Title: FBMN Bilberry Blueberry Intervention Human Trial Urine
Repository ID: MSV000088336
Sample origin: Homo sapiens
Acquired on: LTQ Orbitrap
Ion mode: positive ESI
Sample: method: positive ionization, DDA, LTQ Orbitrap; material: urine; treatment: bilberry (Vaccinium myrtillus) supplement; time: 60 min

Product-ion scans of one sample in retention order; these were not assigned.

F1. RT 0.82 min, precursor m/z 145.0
No.,m/z,abundance
1,145.0,4
2,103.0,4
3,102.0,42
4,99.0,43
5,85.0,100

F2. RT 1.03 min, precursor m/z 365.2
No.,m/z,abundance
1,352.9,4
2,343.0,5
3,341.1,17
4,306.1,6
5,304.2,5
6,289.1,9
7,283.7,11
8,278.1,18
9,270.2,5
10,217.1,9
11,200.2,7
12,195.9,5
13,195.8,6
14,195.7,4
15,195.7,6
16,195.6,4
17,185.1,100
18,144.1,8
19,131.0,5
20,131.0,5
21,130.1,6
22,120.1,4
23,93.8,5
24,93.8,4
25,93.8,5
26,93.8,5
27,93.8,5
28,93.8,6

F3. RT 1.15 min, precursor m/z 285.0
No.,m/z,abundance
1,270.2,11
2,261.3,4
3,217.1,4
4,207.5,9
5,200.2,12
6,195.9,8
7,195.8,7
8,195.7,8
9,187.9,4
10,177.1,100
11,173.0,5
12,168.1,5
13,131.1,5
14,131.0,9
15,120.1,8
16,94.9,5
17,93.9,8
18,93.8,12
19,85.3,15
20,70.9,5
21,70.5,11
22,70.5,13
23,70.4,13

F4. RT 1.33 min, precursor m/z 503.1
No.,m/z,abundance
1,480.4,14
2,474.9,17
3,466.8,26
4,415.0,15
5,409.4,15
6,353.0,14
7,343.0,17
8,341.1,59
9,322.1,100
10,304.1,19
11,299.1,14
12,283.7,29
13,281.1,38
14,270.2,24
15,262.6,14
16,200.2,21
17,195.9,14
18,195.8,17
19,195.8,13
20,195.7,16
21,195.7,13
22,195.7,13
23,195.7,16
24,195.6,13
25,131.0,18
26,131.0,13
27,131.0,16
28,131.0,13

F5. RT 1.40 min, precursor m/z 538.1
No.,m/z,abundance
1,520.1,100
2,502.1,13
3,492.1,10
4,475.1,13
5,474.9,8
6,466.9,14
7,466.8,8
8,409.1,18
9,352.1,50
10,343.0,10
11,341.2,7
12,341.1,31
13,283.7,18
14,270.2,8
15,270.2,7
16,231.0,9
17,223.0,10
18,207.5,7
19,200.2,10
20,199.3,8
21,195.9,9
22,195.9,8
23,195.8,8
24,195.8,7
25,195.7,9
26,195.7,8
27,195.7,8
28,195.6,11

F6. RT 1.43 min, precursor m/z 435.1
No.,m/z,abundance
1,355.1,100
2,348.9,3
3,343.0,6
4,341.1,19
5,323.8,3
6,323.6,3
7,322.9,3
8,307.7,3
9,283.7,10
10,275.2,18
11,262.6,5
12,259.1,6
13,239.5,5
14,207.5,5
15,200.2,7
16,199.3,3
17,195.8,5
18,195.7,6
19,195.6,6
20,191.8,6
21,157.0,3
22,143.0,6
23,138.1,52
24,131.1,5
25,131.0,4
26,131.0,7
27,121.1,8
28,120.2,5

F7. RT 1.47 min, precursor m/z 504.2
No.,m/z,abundance
1,486.2,15
2,474.9,9
3,466.8,14
4,389.1,100
5,371.1,18
6,343.0,9
7,341.0,32
8,323.6,6
9,323.3,5
10,283.7,21
11,271.1,13
12,262.6,8
13,239.5,7
14,207.5,6
15,200.2,10
16,199.3,8
17,195.9,6
18,195.8,9
19,195.8,10
20,195.7,8
21,195.6,8
22,195.6,8
23,131.1,5
24,131.0,5
25,131.0,6
26,131.0,10
27,131.0,6
28,130.9,6

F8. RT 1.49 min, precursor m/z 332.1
No.,m/z,abundance
1,314.1,100
2,283.7,18
3,262.6,8
4,239.5,9
5,209.3,4
6,207.5,9
7,200.2,11
8,195.8,10
9,191.8,8
10,168.1,7
11,157.2,4
12,143.0,11
13,131.9,4
14,131.1,9
15,131.0,7
16,131.0,9
17,120.2,10
18,96.0,3
19,93.9,6
20,93.9,12
21,93.8,10
22,85.3,10

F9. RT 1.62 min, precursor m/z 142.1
No.,m/z,abundance
1,142.1,11
2,131.0,10
3,131.0,10
4,124.1,100
5,120.1,13
6,114.1,27
7,98.0,18
8,96.1,10
9,94.9,11
10,93.8,17
11,87.9,7
12,85.3,18
13,74.1,33
14,70.5,19
15,70.4,28
16,70.1,27
17,54.9,10
18,54.9,12
19,54.9,13
20,54.9,18
21,54.9,28
22,54.9,26
23,54.8,38
24,54.8,22

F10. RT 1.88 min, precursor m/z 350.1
No.,m/z,abundance
1,343.0,6
2,341.1,21
3,332.1,100
4,314.1,19
5,296.1,8
6,284.1,64
7,283.7,14
8,275.1,38
9,230.1,8
10,230.1,25
11,212.1,9
12,202.1,8
13,200.2,9
14,200.1,6
15,195.7,8
16,195.7,7
17,195.6,7
18,184.1,17
19,170.1,10
20,130.1,11
21,93.9,8
22,93.9,6
23,93.8,7
24,93.8,8
25,93.8,8
26,93.8,7
27,93.8,8
28,85.3,10

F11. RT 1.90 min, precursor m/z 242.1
No.,m/z,abundance
1,242.1,8
2,231.0,2
3,225.1,12
4,224.1,50
5,206.1,12
6,200.2,4
7,196.1,5
8,195.8,5
9,195.7,6
10,170.1,5
11,143.0,3
12,131.1,4
13,131.0,6
14,131.0,5
15,128.0,100
16,110.0,48
17,93.9,3
18,93.8,7
19,85.3,7
20,70.5,6
21,70.5,9
22,70.4,9
23,64.0,2

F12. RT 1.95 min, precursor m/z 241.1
No.,m/z,abundance
1,224.1,100
2,223.1,6
3,200.2,15
4,198.1,9
5,196.1,19
6,195.9,10
7,195.8,16
8,195.6,15
9,171.0,7
10,168.1,11
11,131.0,9
12,131.0,12
13,120.1,10
14,110.0,7
15,94.9,9
16,93.9,10
17,93.9,11
18,93.8,14
19,85.3,20
20,72.0,6
21,70.5,22
22,61.9,6

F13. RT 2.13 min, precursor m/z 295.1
No.,m/z,abundance
1,283.7,35
2,279.1,15
3,251.1,100
4,200.2,19
5,195.9,16
6,195.8,15
7,182.1,12
8,143.0,13
9,131.1,11
10,131.0,17
11,93.9,13
12,93.8,18
13,93.8,26
14,85.3,29
15,70.5,19
16,70.5,23
17,70.4,21
18,70.4,32

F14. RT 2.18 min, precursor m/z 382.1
No.,m/z,abundance
1,352.9,6
2,343.0,7
3,341.2,4
4,341.1,19
5,323.5,4
6,283.7,13
7,278.1,4
8,270.2,8
9,262.6,5
10,239.3,4
11,200.2,5
12,199.3,6
13,196.0,4
14,195.9,4
15,195.8,4
16,195.8,5
17,195.8,5
18,195.7,4
19,195.7,7
20,195.7,4
21,195.6,7
22,171.0,4
23,168.1,5
24,136.1,100
25,131.0,5
26,131.0,6
27,131.0,6
28,120.1,5

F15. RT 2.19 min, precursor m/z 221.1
No.,m/z,abundance
1,200.2,10
2,195.9,6
3,195.8,8
4,175.1,37
5,164.0,100
6,131.0,6
7,131.0,9
8,122.0,15
9,120.1,6
10,96.0,4
11,93.9,5
12,93.9,10
13,85.3,16
14,70.9,5
15,70.5,13
16,70.4,17
17,54.9,6
18,54.9,6
19,54.9,13
20,54.9,14
21,54.9,15
22,54.8,22
23,54.8,20
24,54.8,24

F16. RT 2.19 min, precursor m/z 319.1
No.,m/z,abundance
1,283.7,24
2,281.8,6
3,279.2,4
4,270.2,10
5,243.8,4
6,223.1,4
7,209.0,9
8,200.2,10
9,195.7,12
10,195.6,10
11,168.1,6
12,156.8,6
13,143.0,100
14,131.1,9
15,131.0,13
16,130.9,7
17,127.2,4
18,120.1,5
19,93.9,8
20,93.9,11
21,93.8,10
22,93.8,12
23,93.8,13
24,88.6,9
25,85.3,19

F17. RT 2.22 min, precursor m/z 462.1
No.,m/z,abundance
1,427.7,5
2,353.2,8
3,348.9,5
4,343.0,10
5,341.1,31
6,323.4,6
7,286.1,100
8,283.7,15
9,280.1,4
10,262.6,9
11,250.1,6
12,207.5,6
13,200.2,11
14,199.3,4
15,196.0,4
16,195.8,8
17,195.8,10
18,195.7,10
19,195.6,13
20,173.8,4
21,173.1,5
22,147.9,4
23,143.0,4
24,138.9,4
25,131.1,5
26,131.0,8
27,131.0,11
28,130.9,7

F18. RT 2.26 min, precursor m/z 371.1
No.,m/z,abundance
1,355.1,100
2,353.1,28
3,343.0,14
4,341.1,10
5,341.0,46
6,328.9,8
7,283.7,32
8,275.3,7
9,270.2,14
10,262.6,16
11,207.5,13
12,200.2,18
13,199.3,12
14,195.8,15
15,195.6,15
16,172.9,8
17,171.0,9
18,142.9,9
19,131.1,11
20,131.0,14
21,120.1,16
22,93.9,10
23,93.9,14
24,93.8,17
25,93.8,21

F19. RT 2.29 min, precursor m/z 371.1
No.,m/z,abundance
1,357.1,8
2,355.1,100
3,353.1,12
4,343.0,15
5,341.0,50
6,283.7,27
7,270.2,10
8,262.6,11
9,207.5,11
10,200.2,21
11,199.3,12
12,196.0,8
13,195.9,15
14,195.8,14
15,195.7,14
16,168.1,10
17,143.0,9
18,131.1,13
19,131.0,12
20,131.0,13
21,99.9,10
22,93.9,12
23,93.9,21
24,93.8,12
25,93.8,17
26,93.8,15

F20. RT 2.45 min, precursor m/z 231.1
No.,m/z,abundance
1,231.1,11
2,213.1,100
3,200.2,8
4,195.8,7
5,191.0,8
6,185.1,5
7,168.1,4
8,131.0,5
9,131.0,6
10,130.9,7
11,129.1,24
12,101.1,5
13,93.9,6
14,85.0,15
15,70.9,5
16,70.4,16
17,54.9,5
18,54.9,10
19,54.9,10
20,54.9,13
21,54.9,14
22,54.8,16
23,54.8,25
24,54.8,18

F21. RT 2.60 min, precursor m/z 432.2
No.,m/z,abundance
1,388.2,12
2,352.9,10
3,343.0,12
4,341.1,24
5,341.1,25
6,341.0,10
7,323.6,8
8,283.7,30
9,270.2,12
10,262.6,9
11,230.1,100
12,207.5,9
13,200.2,15
14,199.3,10
15,195.8,8
16,195.7,12
17,195.7,9
18,195.7,11
19,195.6,13
20,195.6,10
21,195.6,11
22,195.6,11
23,186.1,36
24,131.0,12
25,131.0,12
26,130.9,11
27,130.9,8
28,120.1,11

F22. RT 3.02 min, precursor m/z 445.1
No.,m/z,abundance
1,429.1,100
2,359.0,6
3,353.2,13
4,348.9,9
5,343.0,10
6,341.0,43
7,334.7,6
8,323.5,7
9,283.7,29
10,262.6,11
11,213.6,8
12,207.5,12
13,200.2,15
14,199.3,7
15,195.8,11
16,195.7,11
17,195.6,14
18,195.6,11
19,188.8,5
20,174.2,6
21,173.0,7
22,155.0,6
23,143.0,7
24,131.1,7
25,131.0,8
26,131.0,15
27,130.9,14
28,127.5,6

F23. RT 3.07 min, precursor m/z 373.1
No.,m/z,abundance
1,357.1,14
2,355.1,100
3,352.9,17
4,348.9,12
5,343.0,21
6,341.0,50
7,323.7,7
8,323.3,8
9,293.1,10
10,283.7,32
11,270.2,18
12,262.6,11
13,207.5,11
14,200.2,19
15,199.3,12
16,197.1,10
17,195.9,8
18,195.8,11
19,195.6,15
20,168.1,12
21,156.9,8
22,131.0,11
23,131.0,16
24,120.1,10
25,94.9,10
26,93.8,17
27,93.8,14
28,93.7,23

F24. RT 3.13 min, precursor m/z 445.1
No.,m/z,abundance
1,429.1,68
2,409.3,10
3,401.0,22
4,357.1,100
5,353.0,12
6,348.9,8
7,343.0,12
8,341.1,27
9,341.0,26
10,283.7,21
11,270.2,13
12,268.0,16
13,262.6,11
14,207.5,9
15,200.2,14
16,199.3,9
17,195.9,12
18,195.8,12
19,195.7,8
20,195.7,14
21,195.6,12
22,172.9,8
23,131.1,11
24,131.1,12
25,131.0,11
26,131.0,10
27,131.0,8
28,120.1,10

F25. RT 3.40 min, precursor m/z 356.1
No.,m/z,abundance
1,352.9,3
2,348.9,3
3,343.0,5
4,341.1,17
5,331.0,2
6,283.7,10
7,270.2,4
8,200.2,6
9,195.9,3
10,195.8,3
11,195.7,5
12,195.7,5
13,195.6,5
14,192.2,2
15,181.1,100
16,180.1,69
17,172.9,2
18,139.1,2
19,138.1,5
20,131.0,4
21,122.1,12
22,121.1,12
23,120.1,3
24,94.9,3
25,93.8,5
26,93.7,6
27,87.9,2
28,85.3,9

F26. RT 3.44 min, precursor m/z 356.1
No.,m/z,abundance
1,352.9,3
2,343.0,4
3,341.1,11
4,287.0,3
5,283.7,8
6,270.2,4
7,262.6,3
8,200.2,4
9,195.8,3
10,195.7,3
11,195.7,3
12,195.6,3
13,181.1,100
14,180.1,65
15,168.1,3
16,139.1,4
17,138.1,3
18,131.0,3
19,122.1,12
20,121.1,13
21,93.8,3
22,93.8,3
23,93.8,3
24,93.8,4
25,93.7,4
26,93.7,3
27,85.3,5
28,85.3,3

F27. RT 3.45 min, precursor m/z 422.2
No.,m/z,abundance
1,348.9,8
2,343.0,13
3,341.0,42
4,323.4,12
5,283.7,27
6,262.6,14
7,207.5,9
8,200.2,17
9,199.3,8
10,195.9,7
11,195.9,10
12,195.8,7
13,195.8,8
14,195.8,7
15,195.7,9
16,195.7,14
17,195.6,7
18,195.6,15
19,195.6,9
20,168.1,10
21,143.0,9
22,137.1,100
23,131.1,10
24,131.0,7
25,131.0,12
26,131.0,11
27,130.9,12
28,130.9,8

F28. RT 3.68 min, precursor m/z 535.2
No.,m/z,abundance
1,341.1,2
2,210.1,100
3,193.1,11
4,192.1,26
5,191.1,7

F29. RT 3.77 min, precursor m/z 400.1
No.,m/z,abundance
1,397.8,6
2,386.4,6
3,353.3,8
4,352.9,9
5,348.9,8
6,343.0,14
7,341.1,47
8,340.9,10
9,323.6,9
10,323.4,11
11,283.7,38
12,283.3,7
13,270.2,10
14,262.6,15
15,239.3,8
16,219.9,6
17,207.5,8
18,205.1,100
19,200.2,19
20,199.3,9
21,195.9,7
22,195.8,16
23,195.6,15
24,188.1,41
25,168.1,8
26,131.0,13
27,130.9,16
28,120.1,8

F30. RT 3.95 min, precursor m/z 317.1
No.,m/z,abundance
1,302.0,17
2,283.7,16
3,278.7,3
4,269.2,3
5,262.6,7
6,257.0,4
7,244.1,4
8,226.9,3
9,208.9,4
10,200.2,12
11,195.7,8
12,195.5,10
13,173.1,5
14,168.1,5
15,143.0,7
16,141.1,100
17,130.9,7
18,130.9,7
19,130.9,6
20,93.9,3
21,93.8,7
22,93.7,12
23,93.7,9
24,88.6,7
25,87.9,5
26,85.3,14

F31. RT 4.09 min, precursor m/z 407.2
No.,m/z,abundance
1,352.9,10
2,348.9,8
3,343.0,13
4,341.1,25
5,306.1,31
6,302.1,44
7,283.7,22
8,278.1,31
9,270.2,13
10,262.6,9
11,260.1,15
12,246.1,8
13,239.4,7
14,207.5,9
15,200.2,9
16,200.1,7
17,195.8,9
18,195.7,12
19,195.6,9
20,195.6,8
21,195.5,8
22,195.5,7
23,185.1,100
24,131.0,7
25,131.0,7
26,130.9,7
27,130.9,7
28,120.1,9

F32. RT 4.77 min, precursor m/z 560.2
No.,m/z,abundance
1,474.9,7
2,466.9,9
3,466.6,4
4,384.2,12
5,381.1,100
6,353.0,5
7,348.9,4
8,343.0,6
9,341.1,25
10,323.5,4
11,323.4,4
12,283.7,13
13,270.2,4
14,262.6,6
15,207.5,5
16,207.5,4
17,200.2,9
18,199.3,5
19,195.8,7
20,195.7,8
21,195.7,5
22,195.6,5
23,195.6,6
24,195.6,5
25,195.6,6
26,195.6,5
27,195.5,6
28,191.7,4

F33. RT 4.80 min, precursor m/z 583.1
No.,m/z,abundance
1,572.0,7
2,566.1,29
3,565.1,100
4,539.2,95
5,522.1,12
6,521.1,57
7,504.1,18
8,495.2,25
9,481.1,7
10,478.1,35
11,466.8,4
12,448.1,5
13,447.1,12
14,437.1,11
15,411.1,10
16,393.1,32
17,386.1,8
18,361.1,5
19,360.1,19
20,343.1,13
21,343.0,4
22,341.1,12
23,319.0,11
24,283.7,9
25,275.0,14
26,200.2,4
27,195.6,4
28,195.5,3

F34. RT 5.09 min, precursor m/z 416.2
No.,m/z,abundance
1,409.3,11
2,399.2,100
3,352.9,15
4,343.0,18
5,341.1,49
6,323.7,8
7,323.3,9
8,323.2,8
9,283.7,40
10,283.3,7
11,282.3,8
12,270.2,17
13,262.6,16
14,239.4,9
15,207.5,10
16,200.2,21
17,199.3,13
18,195.6,16
19,195.5,22
20,195.5,11
21,172.9,9
22,156.9,8
23,142.9,9
24,131.0,14
25,130.9,16
26,130.9,9
27,120.1,14
28,102.3,9

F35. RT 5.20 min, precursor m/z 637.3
No.,m/z,abundance
1,619.3,3
2,591.3,52
3,573.3,8
4,571.8,4
5,508.3,4
6,466.8,3
7,461.3,7
8,443.3,100
9,425.3,3
10,397.3,34
11,379.3,7
12,343.0,2
13,341.1,5
14,314.2,4
15,283.7,5
16,200.2,3
17,195.6,2

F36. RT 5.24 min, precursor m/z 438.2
No.,m/z,abundance
1,394.2,100
2,353.2,5
3,343.0,6
4,341.1,22
5,323.3,4
6,320.3,3
7,283.7,13
8,279.8,4
9,277.0,3
10,263.2,8
11,262.6,5
12,207.5,4
13,200.2,8
14,199.9,3
15,199.3,4
16,195.8,5
17,195.7,4
18,195.6,6
19,195.6,8
20,195.5,6
21,173.1,3
22,171.0,3
23,168.1,3
24,143.0,3
25,131.0,4
26,131.0,7
27,130.9,5
28,130.9,3

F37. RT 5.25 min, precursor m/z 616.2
No.,m/z,abundance
1,598.2,37
2,571.6,18
3,480.3,7
4,466.9,15
5,444.2,8
6,435.1,100
7,417.1,30
8,409.3,8
9,407.2,16
10,399.1,6
11,389.1,26
12,371.1,17
13,352.9,10
14,343.0,13
15,341.1,33
16,283.7,21
17,273.4,6
18,270.2,10
19,262.6,9
20,250.2,6
21,235.1,6
22,200.2,10
23,195.7,8
24,195.6,6
25,195.6,9
26,195.5,7
27,195.5,8
28,195.5,6

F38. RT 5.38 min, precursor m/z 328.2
No.,m/z,abundance
1,283.7,9
2,269.1,14
3,262.6,5
4,200.2,7
5,199.3,5
6,195.7,5
7,195.6,5
8,195.6,7
9,195.5,5
10,195.5,5
11,167.1,100
12,149.1,86
13,131.1,14
14,131.0,5
15,130.9,6
16,125.1,8
17,123.1,29
18,121.1,15
19,109.1,6
20,107.1,23
21,93.8,5
22,93.8,6
23,93.7,8
24,93.7,6
25,93.7,5
26,93.7,6
27,85.3,9
28,85.3,8

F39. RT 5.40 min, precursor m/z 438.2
No.,m/z,abundance
1,409.3,10
2,394.2,100
3,352.9,12
4,343.0,17
5,341.0,46
6,341.0,11
7,283.7,36
8,270.2,14
9,263.1,13
10,262.6,14
11,207.5,9
12,200.2,17
13,195.7,9
14,195.7,13
15,195.7,11
16,195.6,11
17,195.6,19
18,195.6,10
19,195.5,14
20,195.5,16
21,195.5,13
22,131.0,10
23,131.0,14
24,131.0,10
25,130.9,11
26,130.9,15
27,130.9,17
28,120.1,11

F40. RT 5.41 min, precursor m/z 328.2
No.,m/z,abundance
1,323.3,9
2,283.7,28
3,270.2,16
4,269.1,21
5,251.1,19
6,200.2,18
7,199.3,12
8,195.8,11
9,195.6,14
10,195.5,14
11,172.9,8
12,168.1,7
13,167.1,100
14,149.1,80
15,142.9,9
16,131.0,9
17,130.9,12
18,130.9,11
19,123.1,16
20,121.1,22
21,120.1,12
22,107.1,20
23,94.9,11
24,93.8,12
25,93.7,14
26,93.7,18
27,87.9,6
28,85.3,23

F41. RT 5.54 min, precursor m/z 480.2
No.,m/z,abundance
1,474.9,4
2,466.8,9
3,379.1,35
4,343.0,5
5,341.1,17
6,304.2,90
7,283.7,11
8,270.2,5
9,221.1,6
10,207.5,4
11,203.1,100
12,200.2,5
13,199.3,4
14,195.8,3
15,195.7,4
16,195.6,3
17,195.6,5
18,195.6,5
19,195.5,3
20,168.1,4
21,131.1,3
22,131.0,3
23,131.0,3
24,131.0,4
25,130.9,4
26,130.9,4
27,130.9,4
28,120.1,3

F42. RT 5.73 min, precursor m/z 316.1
No.,m/z,abundance
1,298.1,49
2,283.7,28
3,280.1,39
4,270.2,22
5,270.1,54
6,262.6,15
7,205.1,17
8,200.2,18
9,195.8,13
10,195.8,20
11,195.6,15
12,195.6,17
13,188.1,16
14,131.0,13
15,130.9,14
16,130.1,100
17,120.1,16
18,93.9,12
19,93.8,12
20,93.8,13
21,93.8,12
22,93.8,14
23,93.8,21
24,93.7,17
25,93.7,16
26,85.3,18
27,85.3,13
28,82.3,14

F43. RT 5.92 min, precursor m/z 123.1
No.,m/z,abundance
1,120.1,4
2,112.0,2
3,102.0,3
4,95.1,63
5,93.9,4
6,93.9,7
7,81.1,100
8,79.1,7
9,70.4,16
10,67.1,16
11,54.9,3
12,54.9,5
13,54.9,5
14,54.9,5
15,54.9,12
16,54.8,19
17,54.8,20
18,54.8,20
19,54.8,16

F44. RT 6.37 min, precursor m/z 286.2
No.,m/z,abundance
1,283.7,5
2,270.2,2
3,227.1,100
4,200.2,3
5,195.5,3
6,195.5,3
7,130.9,2
8,125.1,12
9,97.1,10
10,93.7,3
11,93.7,3
12,93.7,3
13,93.7,3
14,85.3,3
15,85.3,3
16,85.0,16
17,70.4,3
18,70.4,4
19,70.4,4
20,70.4,4
21,70.4,3
22,70.4,5
23,70.4,3

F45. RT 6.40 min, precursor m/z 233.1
No.,m/z,abundance
1,219.8,5
2,215.1,21
3,200.2,14
4,197.1,6
5,191.1,6
6,187.1,8
7,172.9,7
8,169.1,52
9,168.1,5
10,164.0,5
11,156.9,5
12,151.1,100
13,138.9,6
14,133.1,45
15,131.0,8
16,130.9,10
17,130.8,10
18,123.1,5
19,120.1,12
20,109.1,32
21,94.9,7
22,93.9,5
23,85.3,19
24,70.9,8
25,70.4,19
26,54.8,27
27,54.8,33
28,54.8,26

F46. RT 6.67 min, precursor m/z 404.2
No.,m/z,abundance
1,386.2,19
2,360.1,4
3,343.0,6
4,341.1,17
5,341.0,4
6,323.2,3
7,283.7,11
8,270.2,3
9,262.6,4
10,228.2,100
11,200.2,4
12,199.3,4
13,195.7,4
14,195.6,5
15,195.6,6
16,195.5,4
17,195.5,5
18,195.5,3
19,195.4,4
20,195.4,4
21,191.7,3
22,168.1,3
23,130.9,3
24,130.9,6
25,130.9,3
26,130.9,3
27,130.8,6
28,130.8,4

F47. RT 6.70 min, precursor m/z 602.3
No.,m/z,abundance
1,584.3,7
2,571.7,20
3,504.3,23
4,480.4,8
5,474.9,10
6,466.8,15
7,409.3,6
8,352.9,10
9,343.0,11
10,341.1,30
11,323.3,7
12,323.2,6
13,283.7,22
14,270.2,12
15,262.6,8
16,207.5,8
17,204.1,100
18,200.2,10
19,199.3,8
20,195.7,6
21,195.6,9
22,195.6,10
23,195.5,8
24,195.5,10
25,195.5,6
26,195.5,9
27,195.4,11
28,168.1,9

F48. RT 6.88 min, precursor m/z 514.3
No.,m/z,abundance
1,497.2,100
2,480.4,2
3,479.2,15
4,474.9,3
5,466.8,4
6,409.3,3
7,352.9,4
8,343.0,3
9,341.1,11
10,321.2,11
11,303.2,8
12,283.7,9
13,270.2,4
14,262.6,2
15,200.2,4
16,199.3,2
17,195.7,3
18,195.7,3
19,195.7,3
20,195.6,3
21,195.6,3
22,195.5,3
23,195.5,3
24,195.5,2
25,172.9,2
26,131.0,2
27,130.9,3
28,130.9,5

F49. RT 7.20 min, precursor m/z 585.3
No.,m/z,abundance
1,572.2,10
2,571.8,10
3,525.3,92
4,507.3,78
5,489.2,41
6,474.9,8
7,466.8,13
8,349.2,100
9,343.0,10
10,341.1,31
11,331.2,69
12,323.2,7
13,319.2,45
14,313.2,19
15,301.2,56
16,295.2,12
17,283.7,21
18,283.2,7
19,262.6,9
20,200.2,11
21,199.4,7
22,195.8,7
23,195.7,8
24,195.6,7
25,195.6,8
26,195.6,8
27,195.5,8
28,195.4,10

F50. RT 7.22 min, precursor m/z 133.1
No.,m/z,abundance
1,130.9,8
2,130.9,12
3,130.8,13
4,120.1,11
5,110.0,6
6,106.1,6
7,105.1,100
8,94.9,8
9,93.7,17
10,91.1,37
11,87.9,5
12,85.3,21
13,70.9,11
14,70.4,30
15,70.4,23
16,54.8,25
17,54.8,51
18,54.8,38
19,54.8,30

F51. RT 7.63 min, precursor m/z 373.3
No.,m/z,abundance
1,355.3,100
2,355.2,18
3,353.0,4
4,343.0,6
5,341.1,18
6,337.3,20
7,319.2,4
8,283.7,10
9,270.2,4
10,262.6,6
11,207.5,5
12,200.2,6
13,195.5,5
14,195.5,6
15,195.5,6
16,195.5,4
17,195.4,6
18,195.4,4
19,168.1,4
20,130.9,6
21,130.9,4
22,130.8,4
23,93.7,6
24,93.7,5
25,93.7,5
26,93.7,7
27,93.6,4
28,93.6,7
